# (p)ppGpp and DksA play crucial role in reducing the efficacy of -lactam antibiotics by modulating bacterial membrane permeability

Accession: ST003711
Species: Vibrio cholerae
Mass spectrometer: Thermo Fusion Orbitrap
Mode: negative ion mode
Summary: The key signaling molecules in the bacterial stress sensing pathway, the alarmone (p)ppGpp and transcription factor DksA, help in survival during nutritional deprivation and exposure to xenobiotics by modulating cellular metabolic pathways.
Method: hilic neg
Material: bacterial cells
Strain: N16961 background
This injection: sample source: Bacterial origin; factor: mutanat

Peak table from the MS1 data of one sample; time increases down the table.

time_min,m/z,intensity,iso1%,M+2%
4.37,345.9949,1.2e4,-,-
4.37,304.9990,1.1e4,-,-
4.37,614.7066,8.6e3,-,-
4.37,454.8616,7.2e3,-,-
4.37,313.0308,5.5e3,-,-
4.37,750.5918,5.4e3,-,-
4.37,366.1044,5.0e3,-,-
4.37,678.6569,5.0e3,-,-
4.37,752.5900,4.8e3,-,-
4.39,468.8383,3.3e4,-,-
4.39,466.8410,3.0e4,-,-
4.39,452.8644,2.1e4,-,-
4.39,529.0499,1.7e4,-,-
4.39,470.8356,1.6e4,-,-
4.39,378.9317,1.5e4,-,-
4.39,329.0047,1.5e4,-,-
4.39,618.7009,1.5e4,-,-
4.39,544.7682,1.5e4,-,-
4.39,491.0939,1.5e4,-,-
4.39,540.7738,1.4e4,-,-
4.39,616.7035,1.4e4,-,-
4.39,229.1195,1.3e4,-,-
4.39,528.7941,1.0e4,-,-
4.39,602.9825,1.0e4,-,-
4.39,602.7270,1.0e4,-,-
4.39,327.0464,9.9e3,-,-
4.39,344.9686,8.7e3,-,-
4.39,692.6334,8.5e3,-,-
4.39,676.6591,8.1e3,-,-
4.39,674.6621,7.7e3,-,-
4.39,161.0091,6.4e3,-,-
4.39,676.9151,6.3e3,-,-
4.39,277.0154,6.2e3,-,-
4.39,620.6984,6.0e3,-,-
4.39,416.9531,5.6e3,-,-
4.39,441.7516,5.4e3,-,-
4.42,392.9085,4.5e4,-,-
4.42,214.0488,3.3e4,-,-
4.42,376.9346,1.6e4,-,-
4.42,396.9027,1.1e4,-,-
